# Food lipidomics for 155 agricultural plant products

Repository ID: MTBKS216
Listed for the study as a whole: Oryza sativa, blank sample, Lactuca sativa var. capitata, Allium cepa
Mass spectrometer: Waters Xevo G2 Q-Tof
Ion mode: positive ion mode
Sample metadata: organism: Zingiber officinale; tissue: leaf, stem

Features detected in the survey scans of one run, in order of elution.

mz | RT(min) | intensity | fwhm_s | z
169.1293 | 10.46 | 4.6e2 | 2 | -
922.8769 | 10.46 | 4.4e2 | 4 | -
129.0967 | 10.46 | 3.2e2 | 3 | -
170.1314 | 10.46 | 8.4e2 | 3 | -
886.8341 | 10.46 | 7.0e2 | 5 | -
169.1366 | 10.46 | 6.3e2 | 2 | -
183.1525 | 10.46 | 4.0e2 | 5 | -
758.5672 | 10.46 | 3.7e2 | 4 | 1
190.9610 | 10.47 | 6.5e2 | 2 | -
691.5133 | 10.47 | 3.9e2 | 3 | -
207.1613 | 10.47 | 3.7e2 | 3 | -
147.9337 | 10.48 | 8.4e2 | 7 | -
714.5093 | 10.48 | 5.0e2 | 4 | -
301.2107 | 10.48 | 3.6e2 | 2 | -
391.2870 | 10.48 | 1.2e3 | 5 | -
279.1609 | 10.49 | 4.7e2 | 2 | -
199.1693 | 10.49 | 4.0e2 | 2 | -
151.1222 | 10.49 | 3.4e2 | 3 | -
301.2141 | 10.50 | 5.4e2 | 2 | -
171.1451 | 10.50 | 4.5e2 | 2 | -
427.3860 | 10.50 | 4.1e2 | 3 | -
183.1496 | 10.51 | 8.5e2 | 3 | 1
125.1099 | 10.51 | 4.6e2 | 10 | -
170.1286 | 10.51 | 1.0e3 | 2 | -
151.1263 | 10.51 | 3.5e2 | 4 | -
149.9329 | 10.51 | 1.0e3 | 4 | -
188.9589 | 10.51 | 8.3e2 | 6 | -
149.0271 | 10.52 | 7.0e2 | 4 | -
690.5139 | 10.52 | 5.7e2 | 4 | -
170.1325 | 10.52 | 8.0e2 | 4 | -
976.8712 | 10.52 | 3.8e2 | 3 | -
128.1058 | 10.53 | 7.7e2 | 2 | -
114.0945 | 10.53 | 3.4e2 | 4 | -
279.1575 | 10.54 | 3.3e2 | 2 | -
391.2824 | 10.54 | 1.2e3 | 7 | -
155.1210 | 10.55 | 4.4e2 | 3 | -
863.8548 | 10.55 | 1.4e3 | 1 | -
871.5623 | 10.55 | 4.1e2 | 2 | -
338.3432 | 10.56 | 4.8e2 | 2 | -
111.0960 | 10.57 | 5.4e2 | 2 | -
392.2908 | 10.57 | 3.4e2 | 5 | -
758.5600 | 10.58 | 4.4e2 | 2 | -
862.8571 | 10.58 | 1.6e3 | 5 | 1
183.1489 | 10.58 | 4.7e2 | 2 | -
391.2906 | 10.59 | 1.1e3 | 3 | -
128.1064 | 10.59 | 5.3e2 | 1 | -
149.0223 | 10.60 | 6.5e2 | 4 | -
690.5075 | 10.60 | 6.0e2 | 3 | -
427.3842 | 10.60 | 4.6e2 | 2 | -
968.8994 | 10.60 | 4.0e2 | 1 | -
171.1496 | 10.61 | 4.7e2 | 5 | -
966.8963 | 10.61 | 7.7e2 | 4 | -
758.5801 | 10.61 | 4.3e2 | 3 | -
114.0915 | 10.61 | 4.3e2 | 4 | -
1054.0056 | 10.62 | 7.1e2 | 3 | -
111.0900 | 10.62 | 5.2e2 | 3 | -
129.1018 | 10.62 | 4.3e2 | 8 | -
190.9593 | 10.62 | 1.0e3 | 4 | -
151.1255 | 10.62 | 6.5e2 | 4 | -
871.5708 | 10.62 | 5.0e2 | 2 | -
967.9097 | 10.63 | 7.8e2 | 2 | -
114.0948 | 10.63 | 6.4e2 | 2 | -
936.8963 | 10.63 | 4.2e2 | 2 | -
427.3759 | 10.63 | 3.5e2 | 3 | -
149.9283 | 10.64 | 6.8e2 | 3 | -
167.0347 | 10.64 | 4.5e2 | 3 | -
251.1830 | 10.64 | 3.6e2 | 2 | -
301.2153 | 10.64 | 3.4e2 | 3 | -
183.1440 | 10.64 | 6.7e2 | 2 | -
171.1527 | 10.64 | 4.4e2 | 1 | -
1275.0354 | 10.65 | 6.6e2 | 2 | -
719.4549 | 10.65 | 3.4e2 | 2 | -
171.1363 | 10.65 | 3.2e2 | 1 | -
170.1303 | 10.66 | 1.1e3 | 8 | -
142.1247 | 10.68 | 3.4e2 | 2 | -
871.5837 | 10.68 | 3.9e2 | 5 | -
151.1229 | 10.68 | 6.7e2 | 6 | -
758.5473 | 10.68 | 5.1e2 | 2 | -
125.1076 | 10.68 | 4.0e2 | 4 | -
871.5674 | 10.68 | 3.6e2 | 2 | -
188.9607 | 10.69 | 6.9e2 | 3 | -
155.1189 | 10.70 | 4.8e2 | 5 | -
139.1233 | 10.70 | 3.7e2 | 2 | -
129.1022 | 10.70 | 3.4e2 | 2 | -
170.1278 | 10.71 | 1.1e3 | 2 | -
169.1345 | 10.71 | 1.0e3 | 6 | -
190.9616 | 10.71 | 4.3e2 | 2 | -
128.1087 | 10.71 | 5.0e2 | 7 | -
183.1512 | 10.71 | 4.4e2 | 2 | -
171.1501 | 10.71 | 4.2e2 | 1 | -
758.5656 | 10.72 | 3.1e2 | 4 | -
149.9283 | 10.72 | 6.3e2 | 2 | -
450.3562 | 10.72 | 3.1e2 | 2 | -
149.9325 | 10.73 | 9.3e2 | 5 | -
1128.0657 | 10.73 | 4.6e2 | 6 | -
427.3881 | 10.73 | 4.4e2 | 2 | -
149.0251 | 10.74 | 7.2e2 | 7 | -
301.2198 | 10.74 | 4.4e2 | 2 | -
149.9391 | 10.74 | 7.7e2 | 1 | -
871.5668 | 10.75 | 6.0e2 | 3 | -
695.4573 | 10.75 | 3.4e2 | 3 | -
338.3381 | 10.75 | 4.0e2 | 2 | -
170.1319 | 10.75 | 9.1e2 | 3 | -
183.1478 | 10.75 | 3.7e2 | 4 | -
125.1084 | 10.76 | 5.1e2 | 8 | -
139.1199 | 10.76 | 3.8e2 | 1 | -
715.5063 | 10.77 | 3.1e2 | 2 | -
1127.0634 | 10.78 | 4.8e2 | 3 | -
1006.9522 | 10.78 | 4.5e2 | 1 | -
872.5756 | 10.78 | 4.1e2 | 2 | -
391.2835 | 10.78 | 1.5e3 | 22 | -
279.1586 | 10.78 | 3.7e2 | 2 | -
962.8923 | 10.78 | 3.3e2 | 2 | -
206.1566 | 10.78 | 5.4e2 | 2 | -
188.9556 | 10.79 | 7.3e2 | 2 | -
128.1117 | 10.79 | 6.3e2 | 3 | -
167.0308 | 10.79 | 4.3e2 | 2 | -
450.3622 | 10.79 | 3.6e2 | 3 | -
183.1513 | 10.79 | 5.4e2 | 9 | -
279.1643 | 10.80 | 5.0e2 | 3 | -
167.0355 | 10.81 | 6.5e2 | 4 | -
979.8850 | 10.81 | 4.4e2 | 3 | -
1007.9574 | 10.83 | 4.1e2 | 3 | -
156.1398 | 10.83 | 3.5e2 | 6 | -
392.2892 | 10.83 | 4.8e2 | 3 | -
978.8814 | 10.83 | 4.0e2 | 2 | -
129.0996 | 10.83 | 3.5e2 | 3 | -
114.0921 | 10.84 | 4.0e2 | 6 | -
111.1193 | 10.84 | 3.8e2 | 2 | -
1006.9339 | 10.84 | 1.1e3 | 4 | -
155.1198 | 10.84 | 5.5e2 | 2 | -
171.1447 | 10.84 | 4.4e2 | 4 | -
139.1246 | 10.84 | 4.4e2 | 4 | -
170.1301 | 10.85 | 9.1e2 | 8 | -
190.9609 | 10.85 | 1.0e3 | 1 | -
1045.9360 | 10.85 | 4.3e2 | 2 | -
1007.9359 | 10.86 | 5.3e2 | 2 | -
978.8953 | 10.87 | 4.2e2 | 2 | -
125.1087 | 10.87 | 6.2e2 | 1 | -
1006.9200 | 10.87 | 6.0e2 | 4 | 1
1047.9518 | 10.87 | 3.2e2 | 5 | -
188.9629 | 10.88 | 8.6e2 | 2 | -
139.1249 | 10.88 | 3.9e2 | 4 | -
111.0905 | 10.88 | 3.8e2 | 2 | -
892.5320 | 10.89 | 3.4e2 | 2 | 1
149.9328 | 10.89 | 9.1e2 | 11 | -
151.1266 | 10.90 | 5.3e2 | 1 | -
125.1069 | 10.90 | 5.0e2 | 2 | -
137.1101 | 10.90 | 3.5e2 | 4 | -
1045.9480 | 10.90 | 1.1e3 | 3 | -
690.5108 | 10.90 | 4.7e2 | 2 | -
279.1586 | 10.91 | 4.9e2 | 3 | -
576.4941 | 10.91 | 3.1e2 | 2 | -
1044.9478 | 10.92 | 1.2e3 | 3 | -
954.8880 | 10.92 | 4.6e2 | 1 | -
782.5514 | 10.92 | 3.4e2 | 1 | -
111.0930 | 10.92 | 6.9e2 | 13 | -
1085.9720 | 10.92 | 3.2e2 | 3 | -
714.5081 | 10.93 | 5.9e2 | 7 | -
183.1522 | 10.93 | 4.6e2 | 2 | -
114.0920 | 10.93 | 3.6e2 | 5 | -
151.1231 | 10.93 | 6.1e2 | 8 | -
1045.9360 | 10.93 | 5.1e2 | 1 | -
392.2911 | 10.93 | 4.6e2 | 3 | -
167.0363 | 10.93 | 4.4e2 | 5 | -
170.1382 | 10.93 | 3.4e2 | 2 | -
190.9612 | 10.93 | 7.5e2 | 4 | -
118.0896 | 10.93 | 3.8e2 | 2 | -
149.0257 | 10.94 | 8.3e2 | 8 | -
690.5010 | 10.94 | 4.0e2 | 3 | -
188.9510 | 10.95 | 6.2e2 | 2 | -
955.8899 | 10.95 | 6.0e2 | 1 | -
691.4995 | 10.95 | 4.6e2 | 1 | -
199.1702 | 10.95 | 3.1e2 | 5 | -
129.1040 | 10.96 | 4.1e2 | 5 | -
871.5689 | 10.96 | 4.4e2 | 6 | -
301.2181 | 10.96 | 4.2e2 | 4 | -
714.5002 | 10.97 | 3.6e2 | 3 | -
690.5098 | 10.97 | 3.5e2 | 2 | -
758.5726 | 10.98 | 4.8e2 | 6 | -
171.1510 | 10.99 | 6.1e2 | 2 | -
235.1653 | 10.99 | 3.3e2 | 2 | -
149.0244 | 11.00 | 7.5e2 | 5 | -
139.1209 | 11.00 | 3.4e2 | 3 | -
688.4914 | 11.00 | 3.3e2 | 1 | -
147.9323 | 11.01 | 9.9e2 | 17 | -
142.1245 | 11.01 | 3.8e2 | 2 | -
183.1513 | 11.02 | 4.9e2 | 3 | -
167.0350 | 11.02 | 3.6e2 | 2 | -
695.4710 | 11.03 | 3.7e2 | 2 | -
129.1070 | 11.03 | 3.4e2 | 4 | -
871.5665 | 11.03 | 6.2e2 | 2 | 1
188.9515 | 11.03 | 3.6e2 | 2 | -
427.3859 | 11.04 | 3.7e2 | 2 | -
139.1247 | 11.04 | 3.6e2 | 1 | -
391.2802 | 11.04 | 1.2e3 | 2 | -
892.8929 | 11.04 | 6.8e2 | 2 | -
301.2204 | 11.05 | 4.8e2 | 2 | -
419.3156 | 11.05 | 3.1e2 | 2 | -
188.9598 | 11.05 | 8.3e2 | 2 | -
